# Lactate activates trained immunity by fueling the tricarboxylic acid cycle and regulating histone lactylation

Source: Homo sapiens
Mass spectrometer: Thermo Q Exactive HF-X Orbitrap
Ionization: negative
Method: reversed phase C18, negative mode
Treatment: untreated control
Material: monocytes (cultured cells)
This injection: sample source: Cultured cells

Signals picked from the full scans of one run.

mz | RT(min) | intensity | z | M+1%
480.8719 | 7.35 | 3.0e3 | - | -
531.2839 | 7.35 | 2.8e3 | - | -
434.9110 | 7.35 | 2.8e3 | - | -
514.2223 | 7.35 | 2.6e3 | - | -
618.3099 | 7.35 | 2.3e3 | - | -
486.8994 | 7.35 | 1.9e3 | - | -
443.1853 | 7.36 | 9.7e3 | 1 | 31
466.8562 | 7.36 | 4.5e3 | - | -
438.1968 | 7.36 | 4.5e3 | 1 | 36
496.2746 | 7.36 | 3.0e3 | 1 | 43
435.2165 | 7.36 | 2.6e3 | - | -
558.8894 | 7.36 | 2.5e3 | - | -
481.9622 | 7.36 | 1.8e3 | - | -
470.2043 | 7.37 | 6.5e3 | - | -
462.9058 | 7.37 | 6.5e3 | - | -
435.2035 | 7.37 | 5.1e3 | 1 | 27
412.8843 | 7.37 | 3.8e3 | - | -
432.8952 | 7.37 | 2.7e3 | - | -
530.2802 | 7.38 | 9.5e3 | - | -
530.8931 | 7.38 | 3.3e3 | - | -
500.8827 | 7.38 | 2.3e3 | - | -
528.2395 | 7.38 | 2.2e3 | - | -
402.2590 | 7.38 | 2.1e3 | - | -
394.9183 | 7.39 | 7.6e3 | - | -
531.2970 | 7.39 | 3.3e3 | - | -
636.8334 | 7.39 | 2.7e3 | - | -
468.8359 | 7.39 | 2.4e3 | 3 | 55
396.9340 | 7.39 | 2.2e3 | - | -
408.8586 | 7.39 | 1.9e3 | - | -
409.2065 | 7.39 | 1.8e3 | - | -
639.3382 | 7.39 | 1.8e3 | - | -
401.2555 | 7.40 | 8.9e3 | - | -
411.2400 | 7.41 | 7.4e3 | 1 | 26
465.2091 | 7.41 | 3.8e3 | - | -
649.0807 | 7.41 | 3.4e3 | - | -
420.2432 | 7.41 | 2.1e3 | - | -
519.0473 | 7.41 | 7.0e3 | - | -
591.0476 | 7.41 | 2.8e3 | - | -
392.2297 | 7.41 | 2.5e3 | - | -
400.1362 | 7.41 | 2.4e3 | - | -
523.0596 | 7.41 | 2.1e3 | - | -
527.0809 | 7.41 | 1.9e3 | - | -
487.1102 | 7.42 | 1.6e4 | 1 | 20
446.1417 | 7.42 | 1.4e4 | 1 | 22
405.1905 | 7.42 | 1.2e4 | 1 | 26
513.1036 | 7.42 | 8.2e3 | - | -
415.1611 | 7.42 | 8.2e3 | - | -
503.0953 | 7.42 | 7.7e3 | - | -
645.4027 | 7.42 | 6.7e3 | 1 | 46
419.1697 | 7.42 | 6.2e3 | 1 | 14
633.1165 | 7.42 | 6.0e3 | - | -
475.1444 | 7.42 | 5.9e3 | 1 | 29
445.1163 | 7.42 | 5.5e3 | - | -
565.1150 | 7.42 | 4.8e3 | - | -
560.2682 | 7.42 | 4.5e3 | - | -
577.0806 | 7.42 | 3.5e3 | - | -
459.0937 | 7.42 | 3.5e3 | - | -
468.1238 | 7.42 | 2.8e3 | - | -
553.0961 | 7.42 | 2.6e3 | - | -
633.1034 | 7.42 | 2.5e3 | - | -
589.0337 | 7.42 | 2.4e3 | - | -
499.3074 | 7.42 | 2.3e3 | - | -
513.1132 | 7.42 | 2.2e3 | - | -
623.0565 | 7.42 | 2.1e3 | - | -
394.1282 | 7.42 | 2.0e3 | - | -
471.0846 | 7.42 | 2.0e3 | - | -
549.1101 | 7.42 | 2.0e3 | - | -
579.0606 | 7.42 | 1.9e3 | - | -
616.2559 | 7.42 | 1.8e3 | - | -
475.1282 | 7.42 | 1.8e3 | - | -
413.1261 | 7.43 | 1.9e4 | 1 | 23
423.1346 | 7.43 | 1.7e4 | 1 | 21
395.2449 | 7.43 | 1.4e4 | 1 | 32
641.2811 | 7.43 | 1.1e4 | - | -
481.1134 | 7.43 | 1.0e4 | 1 | 20
407.2453 | 7.43 | 8.2e3 | 1 | 31
413.1355 | 7.43 | 8.1e3 | 1 | 22
631.3260 | 7.43 | 7.8e3 | 1 | 42
613.3586 | 7.43 | 7.8e3 | 1 | 32
451.0601 | 7.43 | 7.2e3 | - | -
427.1419 | 7.43 | 7.2e3 | 1 | 20
413.1777 | 7.43 | 7.2e3 | - | -
625.4540 | 7.43 | 6.4e3 | 1 | 51
407.1574 | 7.43 | 6.4e3 | - | -
587.0362 | 7.43 | 6.1e3 | - | -
593.3686 | 7.43 | 5.9e3 | - | -
407.1700 | 7.43 | 5.7e3 | 1 | 35
463.1323 | 7.43 | 5.2e3 | 1 | 21
417.1568 | 7.43 | 5.0e3 | - | -
627.1003 | 7.43 | 5.0e3 | - | -
603.1041 | 7.43 | 4.5e3 | - | -
481.1232 | 7.43 | 4.5e3 | - | -
625.3186 | 7.43 | 4.4e3 | - | -
481.1656 | 7.43 | 4.4e3 | - | -
409.0940 | 7.43 | 4.3e3 | - | -
446.0683 | 7.43 | 4.2e3 | - | -
433.1712 | 7.43 | 4.2e3 | - | -
431.1721 | 7.43 | 4.0e3 | - | -
445.1255 | 7.43 | 4.0e3 | 1 | 30
571.0834 | 7.43 | 3.9e3 | 1 | 43
